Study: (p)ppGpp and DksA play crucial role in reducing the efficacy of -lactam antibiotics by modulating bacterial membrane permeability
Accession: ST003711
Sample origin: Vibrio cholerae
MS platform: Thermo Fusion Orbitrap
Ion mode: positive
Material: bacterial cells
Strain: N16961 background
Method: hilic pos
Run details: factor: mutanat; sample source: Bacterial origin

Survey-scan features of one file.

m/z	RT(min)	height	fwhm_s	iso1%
273.2285	8.89	7.5e3	16	-
262.9780	8.89	5.3e3	46	-
195.1226	8.95	6.4e3	9	-
102.0551	8.95	5.2e3	25	-
104.0788	8.95	5.0e3	117	-
311.2442	8.98	1.5e4	14	-
306.7400	8.98	5.7e3	147	-
538.1626	8.98	4.9e3	90	-
306.7872	9.00	5.1e3	165	-
196.8779	9.03	2.3e4	112	-
378.6751	9.03	4.7e3	76	-
195.1220	9.06	5.4e3	19	-
172.8514	9.06	4.8e3	161	-
294.2914	9.09	5.2e3	41	-
144.1384	9.09	4.8e3	104	-
175.1329	9.12	9.2e3	39	-
360.7094	9.12	6.3e3	51	-
270.8105	9.15	9.7e3	83	-
288.7820	9.15	5.9e3	143	-
572.6770	9.15	5.4e3	147	-
404.6990	9.15	4.9e3	115	-
136.0618	9.21	3.1e4	326	-
277.2653	9.21	1.9e4	117	-
302.7457	9.21	6.0e3	255	-
263.2491	9.24	8.3e3	25	-
684.2032	9.24	6.9e3	58	-
195.1226	9.24	6.8e3	37	-
167.0485	9.27	5.7e3	81	-
390.7695	9.27	5.0e3	101	-
274.2458	9.27	4.9e3	27	-
304.7428	9.30	7.0e3	126	-
284.7795	9.30	6.7e3	163	-
255.2431	9.30	6.3e3	64	-
370.7199	9.30	4.9e3	126	-
360.7170	9.30	4.6e3	41	-
149.0234	9.39	2.8e4	131	-
388.3423	9.39	6.2e3	67	-
580.7292	9.39	5.1e3	28	-
442.6550	9.39	5.1e3	211	-
134.0635	9.39	5.0e3	81	-
406.7436	9.42	5.0e3	110	-
332.8110	9.48	6.1e3	225	-
94.9297	9.51	3.5e4	133	-
320.3160	9.51	5.7e3	60	-
380.6725	9.51	4.8e3	64	-
174.8960	9.54	1.8e4	220	-
298.8136	9.54	1.1e4	243	-
374.7439	9.54	5.6e3	225	-
235.1904	9.54	5.0e3	18	-
530.6792	9.54	5.0e3	41	-
492.7052	9.57	4.6e3	124	-
346.7405	9.59	5.7e3	99	-
169.0374	9.59	5.1e3	37	-
212.8518	9.65	1.9e4	138	-
226.1590	9.68	5.6e3	122	-
362.7144	9.68	5.2e3	16	-
188.1758	9.71	4.4e4	103	-
203.0855	9.71	9.8e3	25	-
392.2878	9.71	4.8e3	101	-
139.9148	9.74	5.7e3	60	-
306.2640	9.74	5.4e3	69	-
274.2459	9.80	5.3e3	12	-
195.1225	9.86	5.1e3	9	-
139.0503	9.89	7.5e3	207	-
234.8339	9.92	1.1e4	342	-
398.6731	9.92	5.3e3	58	-
263.2492	9.95	7.8e3	66	-
187.1264	9.95	6.6e3	131	-
125.0710	9.95	5.8e3	179	-
189.1791	9.95	5.7e3	83	-
482.4053	9.95	5.4e3	108	-
187.1635	9.95	4.8e3	44	-
228.8180	9.98	9.0e3	172	-
366.7307	9.98	6.1e3	213	-
408.7229	9.98	5.9e3	174	-
434.7466	9.98	5.5e3	69	-
430.7048	9.98	5.0e3	143	-
308.7666	10.01	1.6e4	234	-
544.6557	10.01	6.5e3	41	-
242.2843	10.04	7.1e3	96	-
195.1226	10.04	6.4e3	14	-
140.1152	10.04	5.0e3	110	-
364.7330	10.07	7.9e3	142	-
280.2758	10.07	5.4e3	12	-
355.0115	10.07	4.7e3	62	-
286.7845	10.10	8.6e3	58	-
252.1806	10.10	6.5e3	71	-
386.6940	10.10	6.2e3	44	-
85.0762	10.10	5.2e3	60	-
358.7121	10.10	5.1e3	113	-
214.8500	10.13	5.7e3	108	-
116.0529	10.13	4.6e3	30	-
175.1329	10.16	8.4e3	51	-
568.6353	10.16	6.7e3	76	-
290.8004	10.21	1.3e4	287	-
384.6964	10.21	1.1e4	247	-
195.1227	10.21	8.1e3	9	-
302.7506	10.24	1.1e4	254	-
394.7463	10.24	5.6e3	28	-
538.1626	10.24	4.8e3	39	-
210.8469	10.30	4.8e3	11	-
125.1074	10.33	4.9e3	156	-
458.6290	10.36	6.5e3	87	-
388.7200	10.39	4.7e3	60	-
456.6316	10.48	6.1e3	19	-
374.6860	10.48	5.3e3	30	-
444.4049	10.54	6.6e3	248	-
584.6093	10.54	5.5e3	74	-
694.6154	10.54	4.7e3	21	-
372.7462	10.57	9.0e3	271	-
195.1227	10.60	7.4e3	23	-
546.6533	10.60	5.1e3	234	-
71.0857	10.63	1.4e4	461	-
376.6834	10.63	7.2e3	160	-
96.9278	10.63	7.1e3	117	-
347.3157	10.63	5.4e3	106	-
244.7870	10.66	1.2e4	140	-
276.2533	10.66	8.1e3	35	-
468.6790	10.66	5.2e3	62	-
420.6731	10.69	5.1e3	153	-
203.0811	10.72	8.1e3	35	-
299.2581	10.72	5.0e3	44	-
468.5818	10.75	5.1e3	50	-
580.7296	10.75	4.6e3	42	-
122.0813	10.78	4.2e4	211	-
157.1700	10.78	3.6e4	35	-
94.9297	10.83	3.5e4	76	-
212.8518	10.83	1.9e4	210	-
310.7639	10.83	1.2e4	309	-
334.7903	10.83	6.9e3	216	-
195.1221	10.83	6.0e3	14	-
454.6050	10.83	5.1e3	76	-
556.7031	10.86	4.9e3	11	-
175.1329	10.89	7.9e3	28	-
195.1226	10.92	6.9e3	16	-
239.1490	10.92	4.9e3	44	-
181.0285	11.01	3.9e4	558	-
410.7204	11.01	7.6e3	181	-
252.8055	11.01	5.8e3	39	-
508.6791	11.01	5.3e3	151	-
470.5792	11.01	4.9e3	197	-
274.2459	11.04	5.4e3	302	-
408.7411	11.04	5.1e3	161	-
236.8314	11.04	4.9e3	202	-
304.7480	11.07	5.8e3	85	-
378.6751	11.07	4.8e3	37	-
484.6529	11.13	6.3e3	154	-
175.1329	11.19	8.1e3	11	-
351.3299	11.19	6.0e3	227	-
75.0554	11.19	4.8e3	35	-
297.0583	11.19	4.7e3	66	-
516.5877	11.19	4.7e3	7	-
268.1040	11.22	7.2e3	43	-
344.7431	11.22	6.7e3	110	-
610.6332	11.22	4.8e3	99	-
215.1642	11.25	5.1e3	66	-
167.1067	11.25	5.0e3	23	-
510.6767	11.25	4.8e3	199	-
188.1281	11.25	4.7e3	14	-
152.1282	11.25	4.7e3	52	-
482.6556	11.28	5.1e3	84	-
178.8735	11.31	2.6e4	747	-
175.1328	11.31	8.5e3	9	-
320.3160	11.34	5.4e3	174	-
143.1067	11.34	5.3e3	37	-
195.1227	11.37	7.5e3	28	-
534.7030	11.49	5.0e3	20	-
175.1329	11.54	9.2e3	37	-
380.7071	11.54	5.0e3	57	-
89.1075	11.57	3.4e4	14	-
572.6773	11.57	5.7e3	44	-
322.7141	11.60	9.6e3	146	-
284.7795	11.60	5.0e3	160	-
199.2057	11.63	1.1e4	637	-
94.9297	11.66	3.5e4	39	-
243.2320	11.66	5.6e3	59	-
174.1601	11.69	7.0e4	257	-
155.9743	11.72	1.3e4	7	-
199.0012	11.72	1.1e4	18	-
195.1227	11.72	8.2e3	18	-
250.8653	11.72	7.8e3	255	-
292.7980	11.72	7.7e3	209	-
610.1845	11.75	1.1e4	264	-
460.6264	11.81	4.9e3	156	-
263.2493	11.87	9.4e3	80	-
197.0008	11.90	7.7e3	16	-
276.8316	11.90	6.2e3	27	-
104.0788	11.93	5.3e3	154	-
308.7719	11.96	5.5e3	27	-
406.7436	11.99	5.0e3	126	-
247.2268	12.02	2.4e4	734	-
546.9168	12.02	5.3e3	30	-
603.9279	12.05	6.0e3	44	-
195.1227	12.08	1.1e4	37	-
588.9275	12.17	7.1e3	37	-
294.2914	12.17	5.8e3	80	-
175.1329	12.20	9.2e3	23	-
173.9849	12.20	5.9e3	11	-
270.8287	12.26	6.0e3	48	-
276.8240	12.29	4.9e3	23	-
362.7144	12.35	5.5e3	96	-
263.2490	12.37	7.1e3	9	-
611.1849	12.37	5.3e3	286	-
124.0394	12.43	2.4e4	316	-
232.8418	12.43	8.9e3	190	-
368.8621	12.43	5.0e3	14	-
94.9297	12.46	3.5e4	74	-
101.0962	12.46	7.3e3	34	-
175.1328	12.49	7.1e3	11	-
122.0894	12.49	6.5e3	78	-
598.7009	12.49	5.0e3	30	-
345.0871	12.49	5.0e3	53	-
146.1652	12.52	8.1e3	158	-
450.7206	12.52	4.7e3	66	-
195.1227	12.55	8.5e3	34	-
346.7405	12.58	5.4e3	69	-
197.0008	12.61	8.2e3	14	-
155.9743	12.61	7.0e3	46	-
352.7618	12.61	5.4e3	149	-
314.7876	12.64	7.8e3	34	-
150.0267	12.64	5.0e3	122	-
248.7815	12.67	5.1e3	206	-
132.1496	12.70	1.1e4	176	-
263.2492	12.76	8.3e3	37	-
139.9147	12.76	5.5e3	89	-
589.9119	12.76	5.0e3	19	-
302.2552	12.82	7.4e3	85	-
607.9221	12.88	6.0e3	90	-
538.1625	12.88	4.7e3	16	-
158.9220	12.91	4.9e3	27	-
544.6559	12.91	4.7e3	50	-
270.8850	12.91	4.6e3	108	-
203.0855	12.94	1.3e4	346	-
382.6991	12.97	1.0e4	45	-
158.0965	13.05	5.3e3	229	-
155.1431	13.05	5.3e3	149	-
434.7466	13.08	4.6e3	91	-
104.0788	13.11	5.7e3	46	-
200.1726	13.11	5.2e3	71	-
169.0374	13.14	4.7e3	53	-
610.6331	13.17	5.9e3	68	-
127.1231	13.17	4.7e3	84	-
195.1226	13.20	7.1e3	20	-
221.1384	13.20	4.9e3	122	-
98.0714	13.20	4.7e3	174	-
277.2653	13.23	2.2e4	403	-
402.6680	13.23	6.0e3	124	-
350.7643	13.26	7.1e3	193	-
94.9297	13.29	3.7e4	34	-
203.0811	13.29	2.3e4	48	-
152.1282	13.29	4.6e3	20	-
263.2493	13.32	7.2e3	20	-
289.2738	13.35	2.9e4	759	-
175.1329	13.38	8.6e3	25	-
546.9169	13.38	5.0e3	59	-
98.9190	13.38	4.8e3	165	-
199.0390	13.41	1.4e4	310	-
188.1282	13.41	4.9e3	30	-
195.1226	13.44	7.6e3	16	-
565.9115	13.44	5.9e3	128	-
561.9169	13.44	5.0e3	41	-
134.0635	13.44	4.6e3	78	-
374.6860	13.47	5.9e3	32	-
570.6798	13.47	5.7e3	107	-
143.1067	13.47	5.3e3	78	-
114.0663	13.47	4.6e3	92	-
570.9170	13.56	9.8e3	36	-
584.9331	13.56	9.5e3	96	-
195.1225	13.59	7.6e3	16	-
538.1626	13.59	5.3e3	43	-
263.2492	13.68	9.6e3	30	-
508.6792	13.68	5.1e3	165	-
564.9276	13.71	7.0e3	41	-
169.0375	13.71	5.0e3	12	-
160.9014	13.74	5.6e4	149	-
300.2017	13.77	7.1e3	128	-
255.2431	13.80	5.2e3	41	-
141.0053	13.83	4.8e3	131	-
155.1067	13.83	4.8e3	35	-
107.0704	13.85	1.6e4	736	-
165.0509	13.88	3.1e4	626	-
248.2302	13.88	4.9e3	51	-
175.1329	13.91	8.2e3	73	-
94.9297	14.00	3.6e4	85	-
195.1226	14.00	7.0e3	23	-
269.2112	14.09	8.1e3	35	-
360.9550	14.09	4.8e3	21	-
150.0267	14.12	4.7e3	41	-
139.1482	14.15	1.2e4	601	-
347.3158	14.15	4.8e3	37	-
538.1627	14.18	4.9e3	35	-
280.2759	14.18	4.7e3	44	-
172.8514	14.24	5.3e3	112	-
252.9189	14.24	4.9e3	50	-
611.1850	14.27	6.4e3	19	-
368.8621	14.27	5.8e3	83	-
306.2639	14.30	5.6e3	80	-
286.7766	14.36	4.7e3	78	-
584.6092	14.39	5.4e3	25	-
195.1227	14.42	7.5e3	12	-
468.5818	14.50	4.6e3	57	-
200.1281	14.56	4.8e3	330	-
320.7221	14.62	5.7e3	80	-
175.1635	14.65	1.8e4	154	-
142.0350	14.68	1.7e4	387	-
388.7202	14.68	5.2e3	99	-
268.8314	14.71	7.1e3	108	-
426.6944	14.74	5.0e3	78	-
226.1590	14.77	6.2e3	204	-
166.0517	14.80	5.6e3	298	-
195.1227	14.83	8.2e3	14	-
200.0230	14.92	5.4e4	295	-
270.8850	14.92	5.0e3	259	-
175.1329	14.98	9.4e3	39	-
306.7744	15.01	9.5e3	62	-
416.2150	15.01	4.6e3	204	-
155.9743	15.04	6.6e3	11	-
269.2476	15.04	4.7e3	122	-
328.7356	15.07	4.7e3	21	-
123.0918	15.09	6.2e3	372	-
167.0485	15.12	5.7e3	427	-
195.1227	15.15	8.1e3	20	-
290.2771	15.15	7.6e3	48	-
309.2466	15.15	7.0e3	66	-
160.9014	15.18	4.7e4	179	-
283.2631	15.18	4.7e3	50	-
276.2533	15.21	5.5e3	18	-
195.1225	15.24	7.0e3	14	-
124.0394	15.27	2.9e4	172	-
334.8646	15.36	4.7e3	32	-
485.0734	15.39	5.0e3	55	-
294.2913	15.45	5.2e3	83	-
227.2006	15.48	6.5e3	177	-
112.0758	15.48	6.4e3	34	-
372.3191	15.48	5.5e3	55	-
97.1013	15.48	4.8e3	133	-
603.9276	15.51	6.3e3	39	-
197.0008	15.51	4.9e3	14	-
252.8055	15.54	6.6e3	151	-
466.1483	15.54	6.2e3	18	-
263.2493	15.63	9.5e3	76	-
328.7356	15.63	5.2e3	27	-
347.3157	15.63	4.8e3	35	-
173.1172	15.66	4.9e3	46	-
128.0707	15.69	7.0e3	16	-
124.0244	15.72	8.1e3	271	-
99.1170	15.77	9.4e3	213	-
306.2720	15.77	5.0e3	34	-
266.8393	15.80	4.7e3	19	-
561.9170	15.89	6.0e3	28	-
195.1228	15.92	8.6e3	35	-
294.9294	16.01	1.9e4	427	-
186.1601	16.04	1.6e4	14	-
219.1744	16.04	5.4e3	314	-
402.6680	16.04	5.0e3	60	-
196.9524	16.10	1.1e4	347	-
195.1225	16.10	6.8e3	12	-
141.0053	16.16	5.0e3	60	-
176.0230	16.19	9.6e3	275	-
421.3222	16.19	6.7e3	94	-
485.0733	16.19	4.8e3	51	-
266.8393	16.19	4.7e3	18	-
263.2493	16.22	8.4e3	41	-
195.1227	16.22	8.4e3	11	-
136.1050	16.31	1.1e4	720	-
262.9780	16.31	6.7e3	154	-
163.1329	16.33	5.9e4	734	-
277.2653	16.36	1.9e4	46	-
71.0857	16.36	1.4e4	229	-
234.1337	16.36	7.0e3	168	-
136.0757	16.36	5.9e3	106	-
201.0720	16.36	4.8e3	25	-
469.2772	16.39	6.4e3	222	-
466.1488	16.42	6.4e3	44	-
118.0945	16.45	6.9e3	241	-
155.1431	16.45	5.1e3	19	-
201.0264	16.48	5.3e3	356	-
139.0754	16.51	9.2e3	185	-
340.6857	16.54	5.1e3	30	-
294.1782	16.54	5.0e3	30	-
278.9518	16.57	1.6e4	365	-
98.9755	16.57	1.2e4	330	-
175.1329	16.57	8.6e3	80	-
195.1227	16.57	7.5e3	25	-
141.0659	16.57	4.7e3	46	-
112.0506	16.63	7.6e3	62	-
200.0230	16.66	6.3e4	71	-
158.0125	16.66	4.4e4	530	-
263.2492	16.66	8.0e3	30	-
102.0551	16.69	5.2e3	137	-
429.0889	16.72	7.7e3	48	-
420.3191	16.75	3.5e4	672	-
133.0860	16.75	7.6e3	225	-
183.0615	16.81	1.3e4	294	-
153.1274	16.84	1.5e4	225	-
274.2742	16.84	6.1e3	23	-
217.1071	16.87	1.4e4	557	-
160.0455	16.87	7.0e3	216	-
167.1067	16.87	5.6e3	188	-
146.0812	16.90	7.7e3	62	-
